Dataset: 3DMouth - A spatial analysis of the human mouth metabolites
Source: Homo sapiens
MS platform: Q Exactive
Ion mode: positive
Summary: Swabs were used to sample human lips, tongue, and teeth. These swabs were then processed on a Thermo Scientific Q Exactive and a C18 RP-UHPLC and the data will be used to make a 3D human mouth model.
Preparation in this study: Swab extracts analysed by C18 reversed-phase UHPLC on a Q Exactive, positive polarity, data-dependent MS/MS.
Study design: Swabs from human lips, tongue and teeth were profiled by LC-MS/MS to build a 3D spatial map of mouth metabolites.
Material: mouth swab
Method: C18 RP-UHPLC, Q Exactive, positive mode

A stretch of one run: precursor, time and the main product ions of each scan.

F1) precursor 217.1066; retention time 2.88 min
- 83.0496 ... 138
- 89.0603 ... 95
- 101.0601 ... 117
- 111.0443 ... 526
- 129.0546 ... 223
- 155.0701 ... 999
- 156.0737 ... 116
- 172.9544 ... 42
- 173.0807 ... 791
- 174.0842 ... 94
- 177.0933 ... 65
- 194.9462 ... 175
- 199.0965 ... 83
- 217.1062 ... 868

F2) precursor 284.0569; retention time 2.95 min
- 81.0708 ... 23
- 144.9948 ... 17
- 186.9928 ... 17
- 187.0076 ... 89
- 202.1107 ... 20
- 205.0186 ... 23
- 225.0224 ... 29
- 243.0347 ... 69
- 245.0731 ... 93
- 261.0163 ... 59
- 261.0417 ... 999
- 262.0443 ... 127
- 263.0840 ... 33
- 279.0558 ... 58

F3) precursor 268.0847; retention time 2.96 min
- 81.0711 ... 30
- 84.9608 ... 21
- 103.0763 ... 25
- 171.0345 ... 25
- 189.0441 ... 54
- 209.0522 ... 28
- 227.0386 ... 25
- 227.0624 ... 359
- 228.0650 ... 31
- 245.0463 ... 60
- 245.0692 ... 999
- 246.0773 ... 101
- 263.0799 ... 463
- 264.0876 ... 95

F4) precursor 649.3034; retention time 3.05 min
- 83.0504 ... 52
- 111.0454 ... 92
- 144.9561 ... 52
- 155.0701 ... 999
- 156.0747 ... 73
- 167.8345 ... 56
- 173.0831 ... 327
- 217.1105 ... 233
- 239.8420 ... 57
- 363.2518 ... 52
- 508.3191 ... 53
- 526.4075 ... 56
- 546.8163 ... 52
- 594.4583 ... 57

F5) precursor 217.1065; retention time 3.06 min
- 83.0497 ... 145
- 88.0771 ... 43
- 89.0611 ... 88
- 101.0601 ... 138
- 111.0443 ... 502
- 127.0755 ... 65
- 129.0547 ... 185
- 155.0723 ... 999
- 156.0737 ... 116
- 173.0807 ... 766
- 174.0867 ... 77
- 194.9461 ... 93
- 199.0994 ... 93
- 217.1063 ... 773

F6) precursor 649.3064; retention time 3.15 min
- 83.0503 ... 67
- 111.0454 ... 53
- 118.1495 ... 32
- 125.8657 ... 35
- 155.0701 ... 999
- 156.0756 ... 45
- 173.0832 ... 207
- 217.1067 ... 237
- 261.1368 ... 37
- 343.8273 ... 33
- 389.1869 ... 45
- 404.9763 ... 35
- 409.8537 ... 34
- 649.3033 ... 243

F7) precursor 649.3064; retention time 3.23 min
- 83.0503 ... 56
- 86.8983 ... 36
- 111.0455 ... 173
- 155.0723 ... 999
- 156.0751 ... 61
- 173.0809 ... 242
- 199.0988 ... 34
- 217.1104 ... 284
- 218.1132 ... 47
- 275.1644 ... 31
- 389.1863 ... 46
- 433.2148 ... 42
- 605.2953 ... 40
- 649.3090 ... 245

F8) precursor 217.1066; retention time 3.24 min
- 83.0505 ... 126
- 85.0661 ... 51
- 89.0602 ... 80
- 101.0612 ... 126
- 111.0443 ... 491
- 129.0546 ... 207
- 155.0701 ... 955
- 156.0736 ... 103
- 172.9546 ... 53
- 173.0807 ... 733
- 174.0866 ... 64
- 194.9430 ... 154
- 199.0964 ... 81
- 217.1060 ... 999

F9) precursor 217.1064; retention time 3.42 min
- 83.0497 ... 138
- 89.0610 ... 73
- 101.0600 ... 110
- 111.0442 ... 492
- 127.0756 ... 71
- 129.0562 ... 209
- 155.0701 ... 999
- 156.0738 ... 95
- 172.9547 ... 51
- 173.0807 ... 739
- 174.0844 ... 93
- 194.9430 ... 134
- 199.0994 ... 95
- 217.1060 ... 988

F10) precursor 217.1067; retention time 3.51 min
- 83.0505 ... 126
- 89.0611 ... 94
- 101.0601 ... 123
- 111.0443 ... 513
- 127.0771 ... 50
- 129.0547 ... 198
- 155.0702 ... 999
- 156.0737 ... 103
- 172.9546 ... 54
- 173.0808 ... 779
- 174.0866 ... 61
- 194.9431 ... 114
- 199.0963 ... 95
- 217.1062 ... 929

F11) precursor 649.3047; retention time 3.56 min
- 83.0502 ... 26
- 85.0087 ... 29
- 111.0455 ... 117
- 155.0723 ... 999
- 156.0753 ... 112
- 173.0809 ... 212
- 189.1297 ... 29
- 217.1104 ... 266
- 219.7611 ... 29
- 261.1367 ... 33
- 381.1824 ... 28
- 461.0317 ... 36
- 573.0634 ... 28
- 605.2944 ... 37

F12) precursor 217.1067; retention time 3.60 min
- 83.0497 ... 167
- 87.0455 ... 42
- 89.0611 ... 94
- 101.0611 ... 125
- 111.0443 ... 504
- 127.0755 ... 50
- 129.0547 ... 232
- 155.0701 ... 999
- 156.0758 ... 122
- 173.0807 ... 779
- 174.0838 ... 80
- 194.9464 ... 46
- 199.0964 ... 108
- 217.1063 ... 957

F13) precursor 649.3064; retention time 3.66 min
- 83.0504 ... 53
- 111.0388 ... 24
- 111.0455 ... 146
- 130.9224 ... 28
- 139.8452 ... 24
- 155.0701 ... 999
- 156.0755 ... 55
- 173.0806 ... 223
- 217.1070 ... 246
- 218.1132 ... 33
- 261.1383 ... 37
- 386.0915 ... 30
- 537.9456 ... 31
- 649.3039 ... 205

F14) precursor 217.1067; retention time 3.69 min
- 83.0496 ... 125
- 83.0868 ... 40
- 87.0454 ... 33
- 89.0611 ... 95
- 101.0612 ... 132
- 111.0443 ... 471
- 127.0770 ... 60
- 129.0563 ... 229
- 155.0701 ... 999
- 156.0760 ... 102
- 173.0807 ... 727
- 174.0870 ... 80
- 199.0994 ... 87
- 217.1100 ... 851

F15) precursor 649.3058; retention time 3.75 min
- 83.0502 ... 44
- 84.9517 ... 28
- 111.0455 ... 167
- 120.8788 ... 32
- 155.0702 ... 999
- 156.0753 ... 67
- 173.0809 ... 213
- 217.1069 ... 284
- 240.8909 ... 29
- 389.1851 ... 50
- 485.9405 ... 44
- 526.6559 ... 40
- 605.2894 ... 39
- 649.3085 ... 234

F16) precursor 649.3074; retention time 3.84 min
- 83.0504 ... 48
- 102.0466 ... 30
- 111.0386 ... 31
- 111.0455 ... 164
- 127.0766 ... 35
- 144.9207 ... 29
- 155.0701 ... 999
- 173.0834 ... 241
- 199.0992 ... 46
- 217.1072 ... 289
- 218.1137 ... 41
- 421.4338 ... 30
- 605.2917 ... 36
- 649.3015 ... 226

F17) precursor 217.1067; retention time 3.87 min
- 83.0497 ... 160
- 85.0653 ... 51
- 89.0602 ... 93
- 101.0601 ... 128
- 111.0443 ... 478
- 127.0769 ... 45
- 129.0547 ... 210
- 155.0702 ... 999
- 156.0739 ... 123
- 173.0808 ... 699
- 174.0842 ... 75
- 194.9435 ... 52
- 199.0965 ... 92
- 217.1063 ... 851

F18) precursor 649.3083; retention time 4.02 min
- 83.0504 ... 47
- 111.0456 ... 162
- 129.8365 ... 34
- 140.9281 ... 37
- 155.0701 ... 999
- 156.0746 ... 47
- 173.0831 ... 251
- 217.1071 ... 447
- 433.2134 ... 49
- 605.2881 ... 42
- 649.3082 ... 226

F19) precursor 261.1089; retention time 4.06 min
- 83.0503 ... 54
- 84.9608 ... 63
- 111.0457 ... 118
- 116.0541 ... 48
- 129.0556 ... 37
- 137.0617 ... 33
- 149.0242 ... 97
- 155.0722 ... 999
- 156.0755 ... 138
- 173.0811 ... 282
- 217.1095 ... 42
- 261.1079 ... 310

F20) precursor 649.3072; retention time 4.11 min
- 98.9813 ... 35
- 111.0455 ... 170
- 155.0701 ... 999
- 156.0753 ... 83
- 173.0832 ... 207
- 205.7738 ... 40
- 217.1106 ... 234
- 521.3123 ... 44
- 649.3031 ... 282

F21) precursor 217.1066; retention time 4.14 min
- 83.0496 ... 162
- 87.0453 ... 38
- 89.0611 ... 104
- 101.0611 ... 126
- 111.0443 ... 530
- 127.0770 ... 54
- 129.0547 ... 213
- 155.0701 ... 999
- 156.0737 ... 101
- 173.0807 ... 828
- 174.0868 ... 91
- 194.9463 ... 43
- 199.0963 ... 101
- 217.1062 ... 976

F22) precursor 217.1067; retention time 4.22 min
- 83.0497 ... 135
- 89.0601 ... 87
- 101.0600 ... 131
- 111.0443 ... 497
- 112.0489 ... 44
- 127.0771 ... 51
- 129.0547 ... 208
- 155.0723 ... 999
- 156.0758 ... 105
- 172.9546 ... 50
- 173.0807 ... 717
- 174.0872 ... 66
- 199.0995 ... 86
- 217.1060 ... 942

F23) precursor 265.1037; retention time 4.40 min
- 95.0870 ... 59
- 105.9809 ... 44
- 211.2393 ... 45
- 219.0930 ... 100
- 220.9072 ... 144
- 246.1601 ... 187
- 265.1041 ... 999

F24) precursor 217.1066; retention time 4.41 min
- 83.0497 ... 144
- 89.0610 ... 105
- 101.0602 ... 101
- 111.0443 ... 515
- 127.0771 ... 43
- 129.0546 ... 191
- 155.0701 ... 990
- 156.0759 ... 131
- 172.9546 ... 63
- 173.0808 ... 816
- 174.0871 ... 76
- 194.9468 ... 45
- 199.0996 ... 93
- 217.1061 ... 999

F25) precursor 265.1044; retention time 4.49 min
- 97.9758 ... 25
- 111.9207 ... 26
- 235.0422 ... 25
- 265.1043 ... 999

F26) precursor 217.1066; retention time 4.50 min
- 83.0497 ... 146
- 89.0602 ... 88
- 95.0506 ... 48
- 101.0612 ... 100
- 111.0443 ... 469
- 129.0547 ... 211
- 141.0023 ... 44
- 155.0701 ... 999
- 156.0737 ... 113
- 172.9544 ... 68
- 173.0807 ... 703
- 174.0866 ... 77
- 199.0993 ... 75
- 217.1059 ... 993

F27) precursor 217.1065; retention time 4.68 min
- 83.0497 ... 138
- 89.0612 ... 59
- 101.0600 ... 108
- 111.0443 ... 499
- 127.0768 ... 54
- 129.0563 ... 198
- 155.0701 ... 952
- 156.0756 ... 104
- 172.9547 ... 71
- 173.0807 ... 729
- 174.0866 ... 78
- 190.9557 ... 44
- 199.0996 ... 85
- 217.1058 ... 999

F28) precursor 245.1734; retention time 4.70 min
- 81.0712 ... 29
- 83.0870 ... 69
- 84.9610 ... 71
- 95.0868 ... 72
- 107.0867 ... 35
- 114.0851 ... 33
- 114.0915 ... 133
- 121.1025 ... 34
- 124.0870 ... 999
- 155.0721 ... 64
- 163.1503 ... 103
- 173.1331 ... 41
- 181.1615 ... 85
- 240.9131 ... 80

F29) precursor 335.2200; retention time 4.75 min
- 79.0438 ... 38
- 248.7898 ... 42
- 309.7977 ... 47
- 335.2183 ... 999

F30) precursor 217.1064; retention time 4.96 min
- 83.0505 ... 127
- 89.0602 ... 92
- 101.0602 ... 109
- 111.0443 ... 488
- 127.0768 ... 44
- 129.0548 ... 183
- 155.0701 ... 872
- 156.0758 ... 87
- 172.9549 ... 65
- 173.0808 ... 625
- 174.0870 ... 77
- 190.9559 ... 44
- 199.0991 ... 65
- 217.1059 ... 999

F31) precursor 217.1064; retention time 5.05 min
- 83.0497 ... 112
- 89.0602 ... 76
- 101.0611 ... 103
- 111.0443 ... 429
- 112.0489 ... 61
- 127.0767 ... 53
- 129.0547 ... 183
- 155.0701 ... 857
- 156.0738 ... 82
- 172.9536 ... 76
- 173.0807 ... 654
- 174.0868 ... 67
- 199.0988 ... 68
- 217.1057 ... 999

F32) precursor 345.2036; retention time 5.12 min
- 80.9488 ... 633
- 99.9005 ... 193
- 155.0724 ... 999
- 173.0832 ... 387
- 186.9222 ... 205
- 195.1206 ... 205

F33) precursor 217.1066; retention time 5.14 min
- 83.0497 ... 129
- 87.0454 ... 49
- 89.0603 ... 90
- 101.0613 ... 108
- 111.0443 ... 456
- 129.0548 ... 154
- 155.0702 ... 879
- 156.0738 ... 98
- 172.9545 ... 72
- 173.0808 ... 683
- 174.0841 ... 77
- 190.9555 ... 57
- 199.0995 ... 73
- 217.1059 ... 999

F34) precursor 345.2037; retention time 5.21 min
- 80.9491 ... 190
- 123.1190 ... 100
- 155.0716 ... 220
- 173.0820 ... 200
- 203.1063 ... 999
- 250.9395 ... 106

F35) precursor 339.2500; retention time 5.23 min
- 80.9491 ... 999
- 84.9609 ... 846
- 95.0867 ... 988
- 103.0763 ... 913
- 315.7877 ... 687

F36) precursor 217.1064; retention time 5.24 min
- 83.0497 ... 148
- 89.0602 ... 98
- 101.0600 ... 136
- 111.0443 ... 451
- 112.0489 ... 23
- 127.0769 ... 47
- 129.0563 ... 193
- 155.0701 ... 835
- 156.0760 ... 83
- 172.9537 ... 74
- 173.0807 ... 608
- 174.0865 ... 72
- 199.0995 ... 68
- 217.1059 ... 999

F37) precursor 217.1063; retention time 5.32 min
- 83.0496 ... 126
- 89.0611 ... 79
- 101.0601 ... 112
- 111.0443 ... 394
- 112.0487 ... 43
- 129.0547 ... 209
- 155.0701 ... 805
- 156.0761 ... 77
- 172.9536 ... 81
- 173.0807 ... 702
- 174.0843 ... 71
- 190.9555 ... 53
- 199.0992 ... 57
- 217.1060 ... 999

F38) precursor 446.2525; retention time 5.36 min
- 83.0503 ... 11
- 89.0610 ... 12
- 107.0870 ... 85
- 111.0454 ... 15
- 119.0856 ... 999
- 120.0891 ... 141
- 129.0563 ... 45
- 133.0649 ... 77
- 135.0821 ... 288
- 136.0854 ... 15
- 147.0667 ... 42
- 281.1418 ... 23
- 415.2194 ... 62
- 416.2224 ... 15

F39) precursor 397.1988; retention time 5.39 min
- 79.9278 ... 25
- 80.8693 ... 23
- 103.8535 ... 30
- 111.0451 ... 46
- 119.0857 ... 999
- 120.0901 ... 107
- 133.0659 ... 31
- 161.8989 ... 25
- 236.7424 ... 27
- 262.7628 ... 28
- 339.3269 ... 29
- 379.3179 ... 108

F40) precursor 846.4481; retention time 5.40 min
- 107.0086 ... 19
- 107.0863 ... 29
- 107.9346 ... 18
- 111.0455 ... 24
- 119.0874 ... 999
- 120.0905 ... 82
- 135.0825 ... 265
- 136.0853 ... 31
- 220.0590 ... 20
- 281.1418 ... 38
- 415.2123 ... 210

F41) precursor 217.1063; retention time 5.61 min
- 83.0497 ... 133
- 87.0454 ... 47
- 89.0602 ... 78
- 101.0612 ... 116
- 111.0443 ... 400
- 127.0769 ... 67
- 129.0546 ... 172
- 155.0702 ... 871
- 156.0737 ... 84
- 172.9548 ... 58
- 173.0808 ... 644
- 174.0866 ... 56
- 199.0993 ... 57
- 217.1057 ... 999

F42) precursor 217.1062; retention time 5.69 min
- 83.0505 ... 143
- 83.0869 ... 50
- 89.0603 ... 101
- 101.0612 ... 130
- 111.0443 ... 474
- 127.0762 ... 42
- 129.0548 ... 236
- 155.0702 ... 896
- 156.0739 ... 110
- 172.9538 ... 96
- 173.0808 ... 795
- 174.0844 ... 100
- 199.0963 ... 101
- 217.1059 ... 999

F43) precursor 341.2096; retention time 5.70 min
- 95.0170 ... 42
- 95.0872 ... 44
- 105.0345 ... 59
- 133.0872 ... 74
- 163.0764 ... 87
- 181.1482 ... 45
- 341.2082 ... 999

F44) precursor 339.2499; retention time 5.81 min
- 80.9490 ... 910
- 81.1002 ... 463
- 89.0609 ... 680
- 95.0864 ... 510
- 96.9279 ... 464
- 109.1027 ... 691
- 202.0805 ... 579
- 240.0764 ... 617
- 240.9139 ... 584
- 299.1617 ... 656
- 303.2364 ... 999
- 304.2402 ... 728

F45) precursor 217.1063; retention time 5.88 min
- 83.0498 ... 135
- 87.0456 ... 51
- 89.0611 ... 85
- 101.0613 ... 122
- 111.0443 ... 492
- 127.0771 ... 75
- 129.0565 ... 188
- 155.0702 ... 916
- 156.0739 ... 99
- 172.9550 ... 62
- 173.0808 ... 738
- 174.0865 ... 71
- 199.0990 ... 78
- 217.1058 ... 999

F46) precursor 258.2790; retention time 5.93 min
- 81.0709 ... 23
- 84.9610 ... 29
- 87.0451 ... 48
- 97.1027 ... 25
- 119.1178 ... 21
- 123.1182 ... 43
- 129.0561 ... 46
- 135.1180 ... 34
- 155.0714 ... 65
- 167.0570 ... 31
- 172.9549 ... 22
- 177.1662 ... 24
- 211.9549 ... 27
- 258.2788 ... 999

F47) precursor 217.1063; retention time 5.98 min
- 83.0497 ... 121
- 89.0602 ... 98
- 101.0600 ... 82
- 111.0443 ... 422
- 127.0771 ... 46
- 129.0547 ... 191
- 155.0702 ... 878
- 156.0757 ... 64
- 172.9552 ... 47
- 173.0808 ... 620
- 174.0871 ... 61
- 190.9557 ... 51
- 199.0969 ... 88
- 217.1058 ... 999

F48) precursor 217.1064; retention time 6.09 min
- 83.0496 ... 156
- 89.0604 ... 94
- 101.0612 ... 132
- 111.0443 ... 434
- 129.0548 ... 169
- 135.1184 ... 52
- 155.0701 ... 891
- 156.0756 ... 65
- 172.9548 ... 58
- 173.0808 ... 713
- 174.0867 ... 69
- 199.0995 ... 69
- 203.1458 ... 58
- 217.1059 ... 999

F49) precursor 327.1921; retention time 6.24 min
- 83.0867 ... 474
- 89.0607 ... 438
- 95.0170 ... 999
- 95.0866 ... 616
- 98.9855 ... 663
- 105.0475 ... 400
- 123.0821 ... 656
- 133.0872 ... 460
- 133.1026 ... 618
- 272.9370 ... 434
- 283.1191 ... 543
- 310.3148 ... 735

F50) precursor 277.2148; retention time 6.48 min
- 80.9486 ... 51
- 81.0713 ... 29
- 95.0871 ... 38
- 105.0711 ... 12
- 109.1026 ... 31
- 119.0869 ... 21
- 121.1026 ... 28
- 123.1182 ... 26
- 149.0233 ... 999
- 205.0881 ... 12
- 235.1695 ... 95
- 255.1292 ... 18
- 259.2096 ... 28
- 273.1416 ... 28

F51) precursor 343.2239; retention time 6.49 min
- 95.0506 ... 25
- 105.0338 ... 733
- 106.0372 ... 72
- 155.0720 ... 22
- 163.0752 ... 999
- 164.0786 ... 123
- 301.1458 ... 12
- 343.2240 ... 515

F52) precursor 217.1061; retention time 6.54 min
- 83.0505 ... 159
- 89.0610 ... 76
- 95.0866 ... 29
- 101.0600 ... 100
- 111.0455 ... 395
- 121.1028 ... 51
- 129.0562 ... 157
- 155.0701 ... 901
- 156.0739 ... 94
- 172.9550 ... 69
- 173.0807 ... 630
- 174.0866 ... 73
- 199.0993 ... 78
- 217.1094 ... 999

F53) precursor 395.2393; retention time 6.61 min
- 80.9490 ... 23
- 91.0557 ... 138
- 253.0793 ... 89
- 279.0577 ... 36
- 297.0696 ... 113
- 303.2339 ... 99
- 327.2348 ... 28
- 349.2344 ... 369
- 350.2444 ... 94
- 395.2396 ... 999

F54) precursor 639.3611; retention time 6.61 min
- 92.9668 ... 24
- 106.0645 ... 18
- 111.8745 ... 17
- 124.1440 ... 19
- 167.9319 ... 22
- 180.1668 ... 23
- 256.7485 ... 18
- 327.2290 ... 999
- 328.2323 ... 237
- 335.1261 ... 288
- 336.1321 ... 35
- 352.9247 ... 20
- 387.8375 ... 20
- 466.3892 ... 26

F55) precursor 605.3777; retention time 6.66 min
- 155.0723 ... 51
- 173.0823 ... 29
- 217.1092 ... 12
- 301.1403 ... 124
- 302.1496 ... 13
- 325.2184 ... 29
- 327.2289 ... 999
- 328.2321 ... 215
- 537.7748 ... 10

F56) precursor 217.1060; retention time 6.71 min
- 80.9488 ... 41
- 83.0498 ... 111
- 89.0245 ... 29
- 89.0611 ... 79
- 101.0613 ... 137
- 111.0456 ... 486
- 127.0768 ... 59
- 129.0549 ... 163
- 155.0701 ... 945
- 156.0736 ... 96
- 173.0808 ... 704
- 174.0862 ... 76
- 199.0995 ... 70
- 217.1059 ... 999

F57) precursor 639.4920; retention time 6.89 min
- 321.2090 ... 255
- 322.2182 ... 41
- 339.1813 ... 51
- 339.2201 ... 999
- 340.2240 ... 199
- 341.2314 ... 11
- 357.2307 ... 610
- 358.2337 ... 139
- 359.2445 ... 15
- 375.2405 ... 124
- 376.2513 ... 17
- 444.0871 ... 10
- 639.4915 ... 235

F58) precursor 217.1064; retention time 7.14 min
- 83.0498 ... 105
- 89.0612 ... 74
- 101.0612 ... 110
- 111.0442 ... 385
- 112.0486 ... 26
- 127.0768 ... 55
- 129.0548 ... 169
- 129.0712 ... 26
- 155.0701 ... 735
- 156.0739 ... 90
- 173.0806 ... 620
- 174.0865 ... 83
- 199.0963 ... 84
- 217.1057 ... 999

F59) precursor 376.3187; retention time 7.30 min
- 89.0611 ... 143
- 102.9132 ... 23
- 133.0870 ... 39
- 313.2105 ... 44
- 337.2135 ... 111
- 355.2150 ... 189
- 373.2335 ... 31
- 376.3184 ... 999

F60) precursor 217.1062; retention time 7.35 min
- 80.9490 ... 57
- 83.0505 ... 92
- 89.0611 ... 64
- 101.0612 ... 108
- 111.0443 ... 389
- 119.0870 ... 28
- 127.0761 ... 43
- 129.0562 ... 160
- 155.0701 ... 710
- 156.0757 ... 78
- 173.0807 ... 619
- 174.0870 ... 59
- 199.0989 ... 57
- 217.1057 ... 999

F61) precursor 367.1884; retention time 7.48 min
- 116.9721 ... 155
- 158.9972 ... 81
- 173.0109 ... 172
- 174.9905 ... 219
- 177.0078 ... 138
- 189.0056 ... 218
- 191.0236 ... 81
- 303.1466 ... 264
- 305.1467 ... 79
- 321.1565 ... 234
- 323.1585 ... 91
- 327.2290 ... 999
- 328.2326 ... 122
- 339.1674 ... 152

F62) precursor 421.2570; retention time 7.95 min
- 89.0609 ... 41
- 90.9779 ... 46
- 127.1132 ... 122
- 146.9847 ... 32
- 171.1378 ... 999
- 172.1306 ... 48
- 172.1440 ... 202
- 177.0074 ... 32
- 233.7440 ... 30
- 251.9496 ... 29
- 359.2148 ... 35
- 375.2506 ... 387
- 376.2610 ... 149
- 421.2572 ... 674

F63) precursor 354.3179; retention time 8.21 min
- 75.0275 ... 176
- 77.0067 ... 129
- 79.0224 ... 391
- 93.0371 ... 598
- 95.0163 ... 983
- 97.1025 ... 129
- 117.0732 ... 516
- 131.0888 ... 477
- 308.8997 ... 999
- 309.9005 ... 222
- 313.2915 ... 363
- 326.9166 ... 134
- 331.3022 ... 490
- 331.9148 ... 151

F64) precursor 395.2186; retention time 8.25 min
- 116.9722 ... 397
- 158.9950 ... 314
- 173.0107 ... 613
- 174.9924 ... 823
- 177.0081 ... 539
- 187.0291 ... 293
- 189.0056 ... 897
- 203.0211 ... 330
- 313.1672 ... 278
- 331.1776 ... 999
- 333.1729 ... 357
- 349.1944 ... 889
- 351.1854 ... 315
- 367.1988 ... 320

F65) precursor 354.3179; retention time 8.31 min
- 75.0267 ... 173
- 77.0060 ... 165
- 79.0216 ... 448
- 93.0371 ... 519
- 95.0163 ... 999
- 97.1015 ... 165
- 117.0732 ... 565
- 131.0887 ... 601
- 308.8998 ... 988
- 309.9060 ... 278
- 313.2910 ... 343
- 314.2999 ... 147
- 331.3022 ... 586
- 332.3051 ... 158

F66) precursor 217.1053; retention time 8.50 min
- 83.0497 ... 126
- 89.0610 ... 79
- 101.0612 ... 83
- 110.0727 ... 58
- 111.0456 ... 345
- 129.0546 ... 171
- 155.0701 ... 711
- 156.0757 ... 69
- 173.0807 ... 489
- 175.0998 ... 72
- 176.0957 ... 72
- 177.1152 ... 69
- 199.0989 ... 66
- 217.1092 ... 999

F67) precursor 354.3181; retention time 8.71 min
- 75.0267 ... 172
- 77.0059 ... 148
- 79.0216 ... 456
- 93.0371 ... 562
- 95.0163 ... 999
- 117.0732 ... 598
- 131.0887 ... 519
- 135.0854 ... 140
- 308.8997 ... 617
- 309.9062 ... 168
- 313.2916 ... 339
- 331.3023 ... 597
- 331.9164 ... 121
- 332.3054 ... 173

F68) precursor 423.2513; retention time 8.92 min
- 116.9735 ... 280
- 158.9974 ... 223
- 173.0107 ... 463
- 174.9925 ... 675
- 177.0055 ... 384
- 185.0133 ... 217
- 189.0056 ... 798
- 203.0211 ... 281
- 284.8188 ... 227
- 341.1973 ... 244
- 359.2090 ... 999
- 360.2115 ... 263
- 361.2121 ... 271
- 377.2198 ... 631

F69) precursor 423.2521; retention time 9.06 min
- 145.0175 ... 229
- 158.9975 ... 231
- 173.0110 ... 484
- 174.9901 ... 702
- 177.0082 ... 379
- 181.0546 ... 250
- 189.0054 ... 873
- 203.0242 ... 263
- 284.8173 ... 248
- 341.2046 ... 279
- 359.2092 ... 999
- 361.2107 ... 259
- 377.2200 ... 618
- 395.2377 ... 274

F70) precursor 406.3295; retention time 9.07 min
- 85.0770 ... 91
- 89.0607 ... 35
- 97.0773 ... 31
- 155.0702 ... 317
- 156.0750 ... 39
- 173.0834 ... 132
- 184.8918 ... 49
- 360.2831 ... 41
- 360.3233 ... 740
- 361.3254 ... 235
- 362.3317 ... 36
- 389.1800 ... 388
- 390.1888 ... 54
- 406.3289 ... 999

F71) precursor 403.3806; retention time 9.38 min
- 85.0774 ... 154
- 85.1026 ... 139
- 89.0602 ... 999
- 90.0641 ... 43
- 107.0717 ... 47
- 112.0887 ... 37
- 129.0191 ... 31
- 133.0876 ... 168
- 134.0905 ... 35
- 138.1035 ... 28
- 151.0985 ... 275
- 165.0927 ... 30
- 185.0824 ... 42
- 359.3282 ... 207

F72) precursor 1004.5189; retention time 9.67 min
- 87.0455 ... 46
- 89.0602 ... 118
- 91.0586 ... 21
- 95.0173 ... 89
- 103.0757 ... 999
- 133.0875 ... 53
- 147.0491 ... 54
- 147.1015 ... 185
- 148.1065 ... 16
- 225.0464 ... 57
- 227.0244 ... 27
- 299.0667 ... 58
- 309.2819 ... 16
- 906.0475 ... 16

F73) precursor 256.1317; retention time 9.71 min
- 110.0716 ... 461
- 134.0731 ... 366
- 135.0668 ... 318
- 136.0886 ... 346
- 137.0821 ... 267
- 149.0841 ... 308
- 173.0847 ... 412
- 174.0797 ... 297
- 175.1003 ... 570
- 188.0958 ... 315
- 214.1089 ... 558
- 215.1074 ... 494
- 216.1275 ... 411
- 256.1309 ... 999

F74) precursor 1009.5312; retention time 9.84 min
- 87.0454 ... 44
- 89.0604 ... 119
- 91.0587 ... 42
- 95.0174 ... 73
- 103.0757 ... 999
- 104.0801 ... 67
- 133.0876 ... 55
- 145.0691 ... 23
- 147.0494 ... 66
- 147.1034 ... 223
- 191.0750 ... 25
- 225.0460 ... 60
- 299.0671 ... 50
- 418.9996 ... 28

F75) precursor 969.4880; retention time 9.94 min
- 89.0601 ... 103
- 91.0588 ... 44
- 95.0173 ... 61
- 103.0756 ... 999
- 104.0803 ... 60
- 133.0876 ... 58
- 147.0489 ... 67
- 147.1014 ... 188
- 167.0566 ... 20
- 225.0459 ... 44
- 237.0806 ... 16
- 299.0674 ... 49
- 419.0055 ... 16
- 447.3536 ... 17

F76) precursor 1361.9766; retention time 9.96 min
- 89.0608 ... 31
- 103.0768 ... 764
- 133.0869 ... 44
- 147.1033 ... 210
- 148.9619 ... 31
- 313.2177 ... 30
- 541.7326 ... 30
- 651.1432 ... 38
- 683.2574 ... 34
- 1361.9586 ... 999

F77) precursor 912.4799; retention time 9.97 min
- 89.0613 ... 110
- 91.0590 ... 56
- 95.0175 ... 69
- 103.0771 ... 999
- 104.0804 ... 55
- 117.0921 ... 22
- 133.0880 ... 73
- 147.0495 ... 65
- 147.1037 ... 200
- 167.0568 ... 33
- 225.0468 ... 67
- 285.0139 ... 21
- 299.0676 ... 50
- 447.3561 ... 53

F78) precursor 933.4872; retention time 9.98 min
- 89.0602 ... 103
- 91.0588 ... 47
- 95.0164 ... 77
- 103.0756 ... 999
- 104.0801 ... 49
- 133.0876 ... 76
- 147.0490 ... 50
- 147.1034 ... 202
- 167.0576 ... 36
- 225.0462 ... 49
- 227.0242 ... 32
- 299.0612 ... 59
- 359.0352 ... 37
- 447.3525 ... 36

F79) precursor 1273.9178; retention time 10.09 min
- 87.0454 ... 24
- 89.0609 ... 34
- 103.0757 ... 764
- 117.0919 ... 23
- 133.0874 ... 38
- 147.1035 ... 130
- 167.8721 ... 19
- 225.0457 ... 22
- 377.2936 ... 20
- 481.8007 ... 25
- 514.7809 ... 22
- 532.6269 ... 20
- 847.1601 ... 23
- 1273.9080 ... 999

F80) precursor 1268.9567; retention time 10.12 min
- 81.0705 ... 33
- 83.0869 ... 24
- 87.0454 ... 18
- 89.0601 ... 42
- 95.0869 ... 34
- 97.1025 ... 24
- 103.0756 ... 178
- 121.1027 ... 19
- 133.0876 ... 17
- 147.1035 ... 50
- 309.2295 ... 29
- 309.2782 ... 999
- 310.2814 ... 177
- 353.3113 ... 26

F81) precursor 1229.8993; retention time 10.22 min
- 89.0611 ... 87
- 91.0583 ... 25
- 103.0757 ... 870
- 104.0800 ... 34
- 133.0874 ... 22
- 147.1034 ... 184
- 248.2991 ... 24
- 319.1786 ... 24
- 565.8199 ... 23
- 587.9805 ... 25
- 618.4739 ... 26
- 750.5510 ... 23
- 947.6632 ... 30
- 1229.8824 ... 999

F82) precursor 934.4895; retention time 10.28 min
- 87.0452 ... 24
- 89.0603 ... 124
- 91.0586 ... 52
- 95.0173 ... 60
- 103.0757 ... 999
- 104.0799 ... 35
- 133.0877 ... 54
- 147.0491 ... 47
- 147.1015 ... 204
- 167.0567 ... 18
- 225.0457 ... 43
- 299.0661 ... 43
- 300.0656 ... 18
- 447.3524 ... 21

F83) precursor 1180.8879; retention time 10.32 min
- 81.0712 ... 37
- 83.0869 ... 39
- 87.0452 ... 24
- 89.0611 ... 47
- 95.0861 ... 42
- 97.1026 ... 25
- 103.0757 ... 310
- 121.1027 ... 23
- 133.0874 ... 26
- 147.1017 ... 61
- 309.2294 ... 33
- 309.2783 ... 999
- 310.2816 ... 181
- 353.3112 ... 30

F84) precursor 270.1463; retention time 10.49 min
- 110.0715 ... 707
- 122.0715 ... 502
- 136.0887 ... 418
- 137.0821 ... 397
- 148.0888 ... 394
- 149.0820 ... 490
- 151.0977 ... 447
- 161.0841 ... 399
- 163.0976 ... 506
- 188.0956 ... 629
- 190.1081 ... 409
- 228.1245 ... 458
- 229.1236 ... 706
- 270.1461 ... 999

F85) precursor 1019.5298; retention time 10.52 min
- 87.0452 ... 58
- 89.0611 ... 121
- 91.0588 ... 36
- 95.0170 ... 36
- 103.0757 ... 999
- 104.0798 ... 62
- 117.0924 ... 25
- 133.0869 ... 38
- 147.0487 ... 65
- 147.1015 ... 200
- 209.1411 ... 21
- 225.0463 ... 63
- 735.8009 ... 21
- 833.3704 ... 23

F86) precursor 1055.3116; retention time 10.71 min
- 89.0608 ... 88
- 91.0578 ... 360
- 95.0170 ... 87
- 103.0757 ... 999
- 147.1033 ... 200
- 167.0553 ... 349
- 225.0425 ... 268
- 239.0951 ... 255
- 285.0139 ... 104
- 299.0609 ... 389
- 300.0673 ... 116
- 344.9806 ... 75
- 355.0697 ... 234
- 359.0282 ... 188

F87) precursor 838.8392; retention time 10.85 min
- 90.9771 ... 324
- 158.9640 ... 453
- 226.9205 ... 29
- 226.9513 ... 999
- 227.9578 ... 36
- 294.9383 ... 73
- 362.8842 ... 14
- 362.9258 ... 246
- 363.9348 ... 10
- 430.9137 ... 196
- 431.9262 ... 18
- 498.9100 ... 30

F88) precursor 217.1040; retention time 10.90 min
- 80.9484 ... 216
- 82.9462 ... 79
- 83.0505 ... 56
- 90.9771 ... 71
- 101.0614 ... 52
- 111.0443 ... 198
- 129.0548 ... 76
- 135.9281 ... 314
- 151.9405 ... 67
- 153.9369 ... 999
- 155.0701 ... 383
- 171.9473 ... 187
- 173.0807 ... 293
- 176.9554 ... 102

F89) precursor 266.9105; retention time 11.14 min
- 84.9610 ... 76
- 181.1200 ... 35
- 192.9140 ... 182
- 202.8980 ... 104
- 210.9248 ... 177
- 220.8726 ... 31
- 220.8862 ... 168
- 220.9093 ... 999
- 221.9102 ... 131
- 238.9161 ... 232
- 243.9240 ... 35
- 244.8903 ... 78
- 245.0726 ... 73
- 248.8813 ... 36

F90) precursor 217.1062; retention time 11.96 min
- 83.0497 ... 78
- 89.0611 ... 62
- 101.0612 ... 72
- 111.0443 ... 333
- 129.0549 ... 142
- 155.0701 ... 659
- 156.0759 ... 52
- 173.0808 ... 537
- 193.9502 ... 80
- 194.9433 ... 999
- 195.9433 ... 107
- 199.0993 ... 58
- 212.9573 ... 85
- 217.1057 ... 836
